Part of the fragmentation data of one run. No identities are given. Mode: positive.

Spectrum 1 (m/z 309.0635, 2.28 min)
95.0852 (26), 159.0942 (20), 169.1209 (18), 175.1136 (17), 181.0488 (27), 184.1154 (29), 186.1058 (13), 202.1600 (11), 209.0914 (17), 233.2249 (21), 243.0824 (12), 249.1099 (48), 251.0907 (18), 262.1432 (20), 266.1172 (15), 287.0424 (16), 307.0886 (15), 309.0605 (100)

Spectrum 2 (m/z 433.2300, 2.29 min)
86.0977 (35), 89.0539 (19), 187.1017 (38), 203.0541 (19), 231.1696 (21), 236.1266 (18), 274.1372 (37), 284.1203 (58), 285.1279 (48), 289.0818 (18), 302.1365 (100), 327.2150 (22), 330.1242 (20), 360.1357 (22), 415.2599 (58), 431.1293 (24), 431.2519 (19), 433.2265 (37)

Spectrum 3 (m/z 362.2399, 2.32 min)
120.0823 (3), 129.1006 (3), 176.0967 (3), 187.1058 (4), 189.0899 (4), 192.0962 (4), 195.0942 (3), 213.0631 (4), 215.1415 (3), 229.1220 (3), 245.1616 (2), 305.1566 (7), 306.1669 (3), 329.1525 (2), 343.1230 (3), 344.1823 (4), 360.2123 (10), 362.2394 (100)

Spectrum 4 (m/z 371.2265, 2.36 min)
102.0559 (11), 133.0815 (28), 156.0821 (11), 177.1121 (31), 191.1418 (9), 197.1239 (10), 218.0734 (9), 227.1681 (10), 251.1254 (14), 257.1692 (9), 283.1705 (16), 311.1647 (9), 319.2359 (10), 327.0042 (10), 327.1971 (13), 369.1272 (17), 369.3127 (11), 371.2232 (100)

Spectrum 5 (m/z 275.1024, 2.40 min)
121.1023 (8), 159.0952 (62), 166.0850 (8), 170.0567 (8), 184.0750 (61), 185.1211 (7), 188.0740 (11), 188.1123 (10), 195.0743 (7), 198.0537 (22), 202.0879 (100), 203.0945 (17), 212.0668 (11), 231.1208 (15), 258.0840 (14), 259.0653 (7), 269.1071 (7), 275.1008 (85)

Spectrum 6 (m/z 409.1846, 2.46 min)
159.0935 (4), 162.0723 (5), 189.0908 (4), 192.0804 (5), 195.1101 (6), 203.1010 (4), 233.0906 (4), 259.0856 (5), 277.0970 (5), 333.0833 (4), 348.1095 (5), 364.1150 (4), 370.7006 (5), 375.1997 (5), 377.1804 (5), 391.2002 (4), 407.1860 (100), 409.1830 (29)

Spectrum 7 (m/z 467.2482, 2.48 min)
155.1229 (6), 159.0089 (6), 176.0960 (6), 181.0848 (7), 221.0947 (6), 231.1288 (10), 247.1148 (6), 249.1208 (8), 267.1586 (8), 285.1744 (5), 337.0675 (6), 341.1901 (6), 383.2207 (6), 464.2462 (8), 465.1940 (10), 465.2304 (9), 465.2843 (11), 467.2439 (100)

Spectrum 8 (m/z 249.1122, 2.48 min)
167.1078 (52), 191.1021 (100), 192.9072 (33), 196.0499 (59), 208.1654 (42), 231.1276 (49), 233.1067 (33), 236.1220 (58), 247.1071 (46)

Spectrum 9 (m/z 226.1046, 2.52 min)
95.0848 (11), 111.0750 (5), 157.1219 (11), 166.1200 (10), 168.1030 (11), 186.9639 (9), 203.0007 (9), 226.1046 (100)

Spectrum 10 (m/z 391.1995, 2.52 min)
87.0512 (26), 113.1305 (21), 137.0805 (18), 143.0831 (22), 149.0217 (24), 187.1076 (25), 188.0757 (26), 197.0869 (22), 243.1273 (19), 249.0972 (21), 260.1042 (71), 267.0989 (22), 271.1954 (23), 292.1255 (20), 332.2381 (25), 346.1805 (21), 373.1685 (19), 391.1990 (100)

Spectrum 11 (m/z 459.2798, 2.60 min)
89.0558 (7), 133.0859 (18), 177.1126 (24), 182.0779 (7), 184.0712 (8), 211.1404 (10), 212.1023 (10), 217.1446 (10), 220.1705 (10), 231.1790 (13), 234.0592 (7), 265.1579 (8), 273.1248 (8), 288.0884 (8), 371.2209 (9), 415.2544 (13), 434.1833 (8), 459.2838 (100)

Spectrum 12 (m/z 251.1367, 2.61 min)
88.0322 (3), 161.1345 (8), 177.0878 (7), 191.1056 (100), 192.1063 (16), 203.0067 (6), 206.0637 (5), 209.0237 (8), 232.1284 (7), 235.0911 (8)

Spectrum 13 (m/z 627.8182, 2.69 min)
106.0545 (24), 181.0581 (23), 187.1112 (31), 203.0748 (30), 215.1046 (27), 229.1179 (66), 249.1171 (54), 251.1071 (25), 253.0969 (41), 254.1014 (32), 337.1956 (100), 365.1951 (41), 415.2448 (29), 459.2091 (27), 460.7182 (27), 480.2285 (42), 551.3011 (27), 556.2670 (25)

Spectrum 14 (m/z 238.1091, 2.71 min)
120.0801 (51), 135.0800 (14), 155.0396 (8), 161.1000 (2), 167.0833 (12), 167.8967 (5), 178.1237 (10), 186.0728 (9), 192.1034 (100), 219.0953 (13), 220.1058 (11), 222.1607 (10), 238.1094 (71)

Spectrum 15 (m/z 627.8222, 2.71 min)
170.1275 (30), 181.0467 (32), 187.1057 (35), 201.1221 (28), 238.1017 (58), 253.1016 (31), 255.1367 (31), 277.1324 (31), 315.1462 (33), 324.1614 (34), 339.1690 (31), 354.1448 (30), 396.1915 (32), 411.7032 (30), 459.2235 (30), 469.2686 (35), 505.1958 (35), 567.3008 (100)

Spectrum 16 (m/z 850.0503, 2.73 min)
159.0495 (6), 195.1118 (5), 212.9185 (5), 230.1188 (6), 255.9188 (5), 276.1716 (5), 299.9247 (6), 340.9335 (5), 543.9751 (12), 544.9709 (7), 552.0327 (5), 563.9657 (8), 656.0060 (5), 665.7310 (5), 675.9890 (16), 808.0088 (100), 809.0059 (32), 850.0484 (43)

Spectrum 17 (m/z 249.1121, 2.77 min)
120.0854 (21), 121.0648 (12), 127.0431 (13), 130.0461 (11), 161.0611 (14), 172.0965 (13), 185.0560 (19), 187.0744 (14), 189.0510 (20), 189.0851 (17), 195.1418 (15), 204.0746 (9), 234.9977 (18), 249.1152 (100)

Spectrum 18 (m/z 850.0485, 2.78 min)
95.9834 (5), 245.9335 (6), 267.9959 (5), 275.0709 (5), 282.0900 (4), 317.9482 (6), 339.9467 (5), 418.0754 (5), 431.9407 (4), 440.9822 (6), 543.9586 (5), 563.9655 (8), 583.9703 (9), 675.9675 (13), 676.9762 (5), 807.9989 (100), 809.0002 (16), 850.0450 (52)

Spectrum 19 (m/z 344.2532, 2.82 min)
99.0466 (29), 132.1048 (13), 142.0308 (20), 158.0837 (17), 163.0342 (13), 163.0770 (13), 181.0471 (100), 183.1135 (27), 185.1660 (41), 187.1120 (14), 213.1593 (54), 215.1034 (17), 227.1728 (15), 231.1771 (17), 245.1829 (29), 257.1249 (13), 258.0367 (14), 313.1058 (15)

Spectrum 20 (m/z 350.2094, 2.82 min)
99.0286 (75), 110.0749 (48), 129.0976 (56), 157.1365 (48), 177.0517 (40), 178.0976 (58), 185.1241 (100), 190.0485 (66), 192.0959 (46), 195.1049 (53), 209.0903 (39), 216.1245 (57), 219.0850 (35), 222.1340 (41), 249.1288 (37), 251.1241 (52), 333.1499 (43), 348.1826 (39)

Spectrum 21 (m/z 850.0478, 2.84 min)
126.0544 (9), 159.0917 (4), 167.0670 (5), 168.0721 (4), 225.9338 (4), 245.9204 (5), 359.9484 (7), 385.1664 (4), 451.9634 (4), 494.1016 (4), 543.9501 (4), 547.2264 (4), 607.9836 (4), 676.0101 (10), 751.2082 (4), 808.0018 (100), 809.0006 (14), 850.0516 (43)

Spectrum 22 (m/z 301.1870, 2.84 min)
135.1187 (54), 157.1347 (20), 179.1189 (30), 179.1782 (20), 180.1336 (25), 189.0607 (20), 193.0874 (22), 195.0102 (23), 195.1042 (22), 195.1211 (22), 200.0983 (21), 201.0023 (22), 213.0523 (20), 223.1386 (58), 241.1571 (100), 256.1814 (34), 278.0024 (23), 301.1833 (48)

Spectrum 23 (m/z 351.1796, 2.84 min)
99.0442 (12), 169.1251 (15), 184.1399 (16), 188.0688 (14), 193.0049 (13), 206.0403 (14), 210.1265 (11), 223.1531 (12), 235.1344 (18), 273.1079 (12), 279.1712 (12), 293.1441 (14), 293.1735 (14), 308.1932 (14), 327.1556 (15), 328.0891 (15), 332.1964 (18), 351.1848 (100)

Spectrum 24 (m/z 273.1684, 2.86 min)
133.0858 (8), 164.1059 (9), 177.1178 (11), 183.1719 (6), 226.1042 (2), 229.2182 (7), 248.2187 (6), 250.0157 (8), 255.1639 (6), 256.1665 (5), 257.1094 (7), 257.2131 (6), 263.0609 (4), 273.1657 (100)

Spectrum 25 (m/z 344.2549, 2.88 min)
97.0398 (9), 132.1053 (13), 163.0665 (11), 164.0793 (10), 165.0633 (10), 177.0620 (10), 181.0498 (69), 185.1619 (68), 213.1592 (100), 214.1328 (10), 214.1634 (9), 222.1278 (10), 231.1739 (27), 244.1321 (10), 325.0901 (15), 327.1989 (10), 329.1843 (10), 342.2624 (9)

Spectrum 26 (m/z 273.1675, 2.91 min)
86.0809 (13), 129.1038 (7), 132.0466 (11), 132.1008 (8), 177.0754 (12), 191.1712 (3), 221.0299 (8), 231.0135 (10), 231.1370 (10), 239.1263 (7), 245.0534 (6), 273.1657 (100)

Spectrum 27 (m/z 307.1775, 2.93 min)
89.0590 (24), 99.0531 (51), 107.0838 (35), 123.1182 (47), 133.0876 (94), 139.0526 (100), 161.0675 (56), 170.1299 (56), 177.1121 (35), 181.0856 (36), 233.1638 (27), 247.0457 (41), 260.1422 (39), 264.0724 (20), 273.6966 (28), 289.1413 (38), 290.1654 (44), 291.1336 (63)

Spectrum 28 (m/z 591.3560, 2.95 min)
89.0574 (43), 133.0851 (77), 166.0957 (45), 173.1116 (41), 177.1067 (63), 215.1461 (39), 221.1391 (52), 231.1026 (41), 233.1038 (38), 349.1597 (41), 442.1403 (41), 503.1944 (39), 545.3441 (59), 547.3350 (39), 581.2574 (49), 588.4006 (40), 589.3212 (55), 589.4080 (100)

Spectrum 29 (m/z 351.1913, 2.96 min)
89.0567 (100), 93.0675 (36), 120.0859 (52), 133.0886 (36), 151.0773 (48), 168.0795 (57), 177.1119 (36), 184.0742 (59), 191.1287 (58), 219.1170 (94), 229.0199 (41), 273.0883 (36), 275.1360 (48), 293.1652 (37), 293.2126 (40), 333.1270 (39), 333.1556 (56), 349.1595 (71)

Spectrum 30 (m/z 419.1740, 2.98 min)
131.0489 (24), 167.0694 (52), 173.0597 (100), 174.0698 (25), 175.1181 (24), 181.0487 (26), 188.0705 (28), 205.0854 (61), 206.0894 (36), 211.1589 (24), 235.1007 (37), 265.1108 (69), 267.1017 (27), 285.1475 (26), 294.0841 (23), 322.1212 (27), 383.1515 (30), 401.1592 (56)

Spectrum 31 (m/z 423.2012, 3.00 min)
86.1003 (12), 104.0548 (13), 125.0786 (14), 131.0497 (19), 167.0710 (100), 168.0701 (12), 179.0727 (17), 193.0860 (19), 237.1096 (14), 238.1120 (11), 263.0745 (12), 288.1056 (13), 372.1545 (11), 387.1805 (21), 405.1865 (20), 406.1872 (11), 421.2328 (20), 423.2033 (12)

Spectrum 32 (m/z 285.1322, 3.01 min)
86.0977 (13), 96.0802 (16), 114.0902 (67), 115.0980 (12), 139.1122 (14), 140.0813 (10), 163.1175 (13), 208.1613 (14), 209.1712 (22), 210.1684 (16), 225.1602 (12), 227.1762 (11), 237.0929 (11), 243.2353 (13), 249.1149 (12), 252.1419 (9), 266.2545 (10), 285.1335 (100)

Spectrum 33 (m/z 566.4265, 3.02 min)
155.1201 (5), 162.0743 (7), 186.1179 (5), 198.1300 (6), 209.1665 (10), 210.1710 (15), 238.1243 (5), 251.1203 (5), 275.2065 (5), 322.2520 (12), 339.2748 (7), 340.2581 (9), 341.2411 (7), 342.7022 (5), 435.3307 (5), 514.1801 (6), 548.4158 (10), 566.4252 (100)

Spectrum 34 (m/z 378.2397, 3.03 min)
110.0939 (25), 111.0506 (26), 130.1090 (26), 133.0833 (21), 161.1220 (25), 185.1660 (25), 193.0987 (20), 194.1021 (22), 197.1195 (22), 197.1444 (27), 213.1604 (100), 216.0853 (29), 221.1459 (20), 237.1228 (21), 252.1483 (24), 305.1439 (30), 311.1988 (30), 351.1988 (22)

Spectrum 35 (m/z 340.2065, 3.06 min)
87.0441 (31), 89.0582 (35), 131.0674 (20), 133.0874 (100), 147.0795 (17), 177.1086 (19), 219.1845 (27), 221.1339 (29), 225.1644 (18), 227.1459 (18), 246.1582 (23), 284.1753 (19), 291.0995 (19), 320.0966 (19), 320.1841 (27), 321.1735 (18), 338.1119 (22), 338.1889 (99)

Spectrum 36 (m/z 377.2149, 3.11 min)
89.0584 (10), 120.0795 (16), 171.1029 (19), 172.1029 (13), 189.1098 (100), 190.1127 (16), 195.0742 (9), 211.1721 (9), 217.1362 (9), 219.1476 (10), 247.1373 (30), 296.1343 (10), 299.1517 (10), 312.1935 (9), 319.1821 (8), 375.1921 (12), 375.2519 (9), 377.2136 (11)

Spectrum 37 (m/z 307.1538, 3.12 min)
95.0653 (34), 107.0594 (19), 109.0566 (21), 114.0874 (24), 122.0643 (17), 143.0702 (34), 149.0591 (23), 166.0824 (34), 185.0685 (17), 204.1353 (16), 229.1397 (13), 248.1597 (15), 263.0809 (18), 265.2137 (17), 268.1062 (22), 271.1642 (23), 305.0951 (26), 307.1560 (100)

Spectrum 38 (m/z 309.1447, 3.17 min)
135.0787 (2), 173.1426 (3), 177.0643 (3), 179.0476 (3), 213.1825 (3), 233.1447 (2), 247.1407 (3), 256.1367 (2), 263.1584 (2), 273.1196 (4), 274.1269 (2), 275.1198 (2), 281.1389 (2), 291.1337 (65), 292.1368 (44), 307.1078 (3), 307.1555 (2), 309.1463 (100)

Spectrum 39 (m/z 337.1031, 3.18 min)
133.0821 (15), 147.1135 (10), 153.0938 (13), 173.0935 (8), 184.0720 (21), 207.0951 (9), 223.0950 (13), 229.0994 (12), 245.0572 (11), 248.1541 (11), 255.0970 (9), 301.0720 (9), 316.0957 (8), 331.2160 (14), 335.1132 (8), 335.1566 (15), 335.1824 (24), 337.1028 (100)

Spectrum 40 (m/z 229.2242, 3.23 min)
117.0674 (15), 142.1247 (9), 149.0596 (15), 171.1376 (11), 184.1678 (58), 185.1670 (9), 204.9633 (6), 213.1105 (7), 229.2280 (100)

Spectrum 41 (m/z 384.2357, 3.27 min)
161.0269 (4), 181.0452 (3), 194.0827 (3), 195.0817 (3), 209.1566 (3), 213.0749 (3), 225.1237 (4), 241.1189 (3), 259.0763 (2), 289.1614 (3), 298.0305 (3), 308.2239 (3), 309.2123 (5), 326.0693 (3), 326.1887 (2), 355.1195 (3), 360.2484 (3), 384.2354 (100)

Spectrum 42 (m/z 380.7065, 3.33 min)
86.0954 (12), 129.0641 (12), 132.1006 (46), 187.1062 (100), 188.1164 (10), 215.0989 (41), 229.1214 (16), 293.1431 (10), 298.1420 (10), 311.1904 (12), 316.1191 (11), 319.1947 (14), 321.2160 (11), 327.2377 (12), 328.1860 (25), 345.1642 (11), 365.1912 (18), 378.2097 (11)

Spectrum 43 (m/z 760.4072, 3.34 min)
187.1075 (45), 204.0749 (10), 215.1042 (33), 227.1089 (9), 298.1428 (18), 316.1478 (9), 328.1857 (31), 383.1935 (9), 399.1499 (11), 443.2129 (15), 498.2207 (12), 512.2358 (22), 513.2440 (9), 530.2379 (26), 583.2942 (10), 611.2990 (27), 629.3105 (39), 760.4080 (100)

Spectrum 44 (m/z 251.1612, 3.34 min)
111.0796 (14), 130.0858 (14), 133.0906 (23), 133.9693 (13), 205.1226 (11), 217.0598 (17), 226.0636 (13), 233.1903 (18), 234.1481 (8), 237.1275 (18), 251.1616 (100)

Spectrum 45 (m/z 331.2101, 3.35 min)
143.1057 (7), 157.0744 (5), 185.0767 (6), 205.1027 (6), 213.1159 (6), 214.1151 (5), 237.1183 (5), 248.1175 (5), 271.2151 (6), 275.0622 (6), 277.1873 (6), 284.1421 (9), 295.1886 (13), 313.2022 (7), 319.0955 (7), 327.9669 (6), 329.1861 (13), 331.2102 (100)

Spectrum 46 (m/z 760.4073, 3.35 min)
86.0960 (21), 187.1062 (46), 215.1003 (100), 229.1163 (33), 255.1404 (22), 267.1278 (23), 279.0931 (20), 298.1348 (23), 302.1369 (40), 316.1485 (48), 328.1885 (41), 443.2109 (63), 512.2504 (39), 530.2415 (26), 611.3022 (33), 629.3163 (40), 740.4083 (23), 760.4110 (92)

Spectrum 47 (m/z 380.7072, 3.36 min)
119.0864 (40), 127.1086 (44), 132.1018 (100), 133.1032 (41), 147.1146 (52), 159.0889 (57), 176.1369 (44), 187.1062 (95), 215.1037 (42), 237.1385 (47), 241.1451 (47), 300.0817 (68), 314.2146 (52), 321.2081 (64), 329.2018 (43), 331.2144 (63), 378.2115 (50), 379.1814 (84)

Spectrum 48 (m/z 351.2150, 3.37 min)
86.0951 (11), 95.0878 (16), 99.0441 (14), 137.0613 (18), 151.0940 (9), 167.0593 (12), 183.1030 (13), 196.0773 (11), 225.1154 (11), 228.0972 (7), 243.1343 (8), 245.1613 (11), 254.1271 (9), 277.2005 (8), 309.1817 (10), 349.2039 (17), 349.2630 (8), 351.2123 (100)

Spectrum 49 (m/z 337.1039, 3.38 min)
129.1037 (23), 135.1177 (16), 225.0840 (10), 244.0349 (21), 257.2417 (15), 279.1195 (17), 281.1416 (25), 304.1873 (13), 311.1750 (20), 313.1274 (18), 318.1688 (11), 319.2309 (18), 321.1967 (15), 322.1801 (12), 335.1268 (10), 335.1812 (100)

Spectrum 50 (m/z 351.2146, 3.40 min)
169.0908 (8), 175.0866 (7), 175.1343 (8), 187.1437 (6), 213.1431 (7), 235.0520 (7), 262.1071 (7), 267.1652 (8), 278.0165 (7), 291.2350 (6), 301.1481 (8), 301.1704 (7), 302.1392 (7), 315.1922 (10), 331.1616 (7), 349.1722 (17), 349.2055 (9), 351.2180 (100)

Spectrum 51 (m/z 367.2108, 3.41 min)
110.1001 (22), 122.0679 (20), 123.0407 (23), 154.1209 (25), 167.0728 (18), 181.1054 (22), 215.1654 (25), 251.1199 (40), 289.1407 (21), 302.0252 (18), 305.1765 (23), 318.1769 (22), 339.2352 (22), 361.8691 (25), 365.1425 (23), 365.1872 (54), 365.2736 (22), 367.2159 (100)

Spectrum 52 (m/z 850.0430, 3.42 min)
152.0784 (3), 293.9464 (4), 298.1040 (4), 317.9315 (4), 319.9363 (10), 348.0634 (4), 412.0000 (4), 472.9514 (4), 543.9621 (5), 563.9524 (7), 629.2979 (4), 633.7902 (4), 676.0012 (6), 789.9904 (4), 808.0011 (100), 809.0134 (20), 810.0191 (4), 850.0516 (53)

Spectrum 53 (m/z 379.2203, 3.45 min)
95.0836 (12), 107.0831 (11), 165.0528 (15), 178.0494 (10), 181.0856 (13), 185.1293 (11), 209.0824 (10), 209.1441 (14), 227.0854 (12), 249.1658 (10), 263.0813 (13), 293.1434 (20), 319.2075 (13), 321.1683 (12), 359.1720 (11), 370.2196 (14), 377.2359 (18), 379.2237 (100)

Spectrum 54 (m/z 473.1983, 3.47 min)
84.0794 (15), 133.0890 (15), 155.0724 (14), 173.0925 (15), 227.1724 (15), 245.0739 (18), 251.1469 (14), 257.2108 (15), 263.0916 (15), 267.1602 (19), 286.1459 (16), 300.1527 (15), 347.2480 (15), 363.2079 (15), 381.2067 (16), 437.2084 (15), 458.0710 (19), 473.2044 (100)

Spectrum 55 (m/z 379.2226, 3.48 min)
133.0848 (18), 147.0772 (22), 171.0968 (18), 173.1278 (16), 189.0383 (33), 209.0794 (16), 230.0722 (16), 257.1079 (17), 308.2146 (19), 319.1994 (17), 336.2229 (19), 339.2112 (19), 356.1656 (18), 359.1973 (17), 360.2229 (27), 377.1405 (21), 377.1957 (26), 379.2215 (100)

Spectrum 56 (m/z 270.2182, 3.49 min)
129.1330 (19), 192.1711 (8), 210.1833 (100), 210.8796 (4), 211.1873 (13), 211.7763 (12), 212.9232 (6), 227.2172 (51), 228.1815 (15), 228.2206 (10), 229.2165 (66), 230.1177 (7), 251.1987 (19), 253.1886 (15), 254.1750 (18), 270.2149 (59)

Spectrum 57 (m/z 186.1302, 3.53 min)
85.0651 (14), 89.0425 (19), 113.0172 (14), 123.1157 (14), 139.1121 (23), 144.0953 (14), 158.1243 (12), 162.0091 (23), 163.1111 (19), 163.9372 (13), 164.1213 (11), 179.9738 (17), 181.1231 (10), 186.1313 (100)

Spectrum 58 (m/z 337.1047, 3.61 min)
121.1004 (24), 126.0541 (18), 136.0825 (24), 176.0655 (21), 211.0092 (16), 222.0772 (16), 233.1511 (14), 240.2440 (15), 249.1648 (19), 262.2149 (18), 265.1023 (15), 266.1192 (13), 282.2035 (15), 290.1748 (21), 291.1845 (24), 311.1839 (13), 335.1240 (14), 337.1046 (100)

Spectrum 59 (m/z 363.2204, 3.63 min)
121.0673 (17), 167.0356 (15), 172.9477 (12), 175.1287 (15), 187.1531 (14), 244.1209 (13), 245.1938 (18), 249.1593 (21), 251.1245 (14), 273.1599 (13), 279.1841 (12), 286.1499 (17), 303.1868 (24), 316.2394 (18), 320.2176 (17), 337.2007 (12), 348.2092 (12), 363.2235 (100)

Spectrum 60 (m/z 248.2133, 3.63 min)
91.0514 (86), 118.0867 (100), 169.1219 (91)

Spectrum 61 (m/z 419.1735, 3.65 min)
105.0318 (35), 145.0625 (36), 167.0679 (32), 173.0592 (28), 177.1143 (26), 205.0842 (100), 211.1084 (28), 217.0845 (46), 218.0896 (35), 221.0484 (28), 236.0983 (41), 245.1182 (24), 265.1059 (73), 369.1416 (26), 372.1824 (30), 382.0995 (26), 383.1365 (27), 401.1596 (27)

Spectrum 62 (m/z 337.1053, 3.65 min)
198.1622 (40), 211.0579 (32), 221.1450 (28), 222.0828 (42), 235.1955 (32), 249.1819 (23), 257.1485 (27), 277.1154 (30), 283.1347 (24), 292.1898 (20), 317.1569 (20), 317.6546 (49), 319.2064 (28), 335.1834 (100)

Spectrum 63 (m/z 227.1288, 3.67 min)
81.0668 (9), 107.0479 (25), 109.1000 (12), 121.0602 (13), 121.1012 (9), 131.9673 (7), 135.1150 (17), 163.1117 (26), 181.1169 (17), 181.9553 (7), 191.1821 (7), 202.9952 (7), 209.1189 (17), 227.1252 (100)

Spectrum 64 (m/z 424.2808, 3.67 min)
86.0917 (8), 110.0698 (4), 144.0403 (3), 175.1317 (6), 198.0755 (4), 214.1012 (4), 215.1321 (5), 266.1999 (4), 274.1799 (4), 275.1610 (4), 278.1190 (5), 283.1208 (4), 323.1437 (4), 323.1864 (6), 378.2799 (9), 379.2495 (4), 401.2050 (7), 424.2823 (100)

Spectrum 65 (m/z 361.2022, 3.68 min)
137.0547 (11), 158.0534 (17), 163.0751 (33), 163.1044 (22), 164.1149 (14), 172.1337 (11), 177.0907 (16), 181.1289 (12), 239.1405 (12), 244.1809 (17), 258.1649 (18), 261.1535 (12), 289.1629 (18), 324.2301 (12), 342.2280 (11), 344.1999 (15), 357.0562 (12), 361.2002 (100)

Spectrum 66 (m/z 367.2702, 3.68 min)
99.0438 (38), 111.0697 (23), 115.0760 (19), 117.0855 (21), 175.1284 (56), 183.1003 (23), 225.0348 (29), 239.1346 (21), 240.0531 (19), 241.1022 (25), 265.1497 (26), 279.1580 (19), 301.1310 (27), 332.2263 (29), 348.3219 (19), 364.2188 (20), 365.1999 (20), 367.2665 (100)

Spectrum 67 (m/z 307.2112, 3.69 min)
84.9583 (16), 117.0622 (26), 123.0530 (28), 157.0960 (14), 195.0878 (30), 204.1725 (28), 221.2006 (14), 227.1640 (16), 235.0112 (15), 242.0777 (16), 247.1812 (100), 249.1093 (26), 262.2114 (28), 265.1535 (17), 305.1465 (21)

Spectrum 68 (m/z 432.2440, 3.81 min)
93.0727 (17), 99.0498 (18), 111.0799 (18), 166.0837 (19), 203.0943 (15), 213.0752 (18), 232.1017 (14), 245.0740 (17), 256.1380 (17), 286.1465 (14), 287.1018 (18), 297.2129 (18), 319.1523 (15), 365.1957 (18), 393.0957 (14), 413.2229 (18), 430.2563 (26), 432.2470 (100)

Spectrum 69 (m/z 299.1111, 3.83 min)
96.0861 (53), 125.1210 (72), 148.0476 (100), 161.1286 (63), 162.0663 (50), 226.0786 (59), 234.0920 (58), 238.1235 (51), 238.1852 (47), 256.2390 (49), 257.2435 (83), 258.2440 (33), 263.8843 (48), 279.1344 (44), 297.0832 (45), 297.1424 (50), 297.1869 (86), 297.2453 (43)

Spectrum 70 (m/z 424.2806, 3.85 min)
113.0371 (8), 133.1021 (12), 175.1134 (8), 179.0374 (11), 184.0733 (15), 187.1054 (11), 225.1198 (10), 228.1358 (12), 235.1533 (10), 253.1646 (9), 283.1876 (9), 284.1214 (12), 289.1027 (12), 297.1316 (10), 356.0382 (9), 362.2274 (8), 408.2628 (8), 424.2774 (100)

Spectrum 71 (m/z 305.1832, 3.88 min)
144.0443 (6), 154.9473 (20), 166.0221 (12), 178.9426 (14), 229.1911 (13), 244.1607 (9), 245.1516 (100), 246.8179 (4), 249.0461 (17), 265.8838 (4), 269.2030 (7), 283.1506 (10), 286.2137 (15), 287.1912 (13), 289.1802 (12), 305.1869 (56)

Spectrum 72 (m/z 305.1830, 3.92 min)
105.0359 (13), 107.0687 (17), 161.0688 (7), 180.0713 (5), 181.0903 (12), 187.1087 (6), 209.1148 (6), 219.1744 (8), 235.0703 (5), 245.1524 (100), 246.1553 (18), 267.2066 (15), 285.0408 (7), 286.2401 (5), 289.1626 (6), 303.1995 (12), 305.1852 (12)

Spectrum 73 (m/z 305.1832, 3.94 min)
109.1026 (9), 127.0491 (8), 129.0285 (8), 180.1115 (7), 195.0909 (5), 227.1222 (7), 232.1436 (7), 242.1859 (9), 245.1515 (100), 246.1534 (23), 258.2084 (7), 259.1280 (7), 263.2017 (7), 270.1430 (6), 287.2090 (14), 289.1648 (8), 303.2440 (9), 305.1859 (19)

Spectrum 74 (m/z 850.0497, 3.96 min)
110.0680 (6), 191.0700 (6), 207.0590 (7), 220.9713 (7), 225.1361 (6), 234.9599 (8), 247.9321 (6), 274.0650 (6), 348.9713 (9), 359.9517 (10), 427.2681 (6), 431.9429 (9), 451.9431 (6), 563.9615 (7), 675.9716 (17), 807.9979 (100), 809.0049 (27), 850.0449 (48)

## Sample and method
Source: Homo sapiens
Mass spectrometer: maXis
Preparation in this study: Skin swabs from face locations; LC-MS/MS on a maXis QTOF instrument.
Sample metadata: time: day 14, 0 hours after use; material: facial skin swab; treatment: Colgate facial cleanser
Dataset: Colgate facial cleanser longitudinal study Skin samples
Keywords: Facial cleanser, skin, temporal
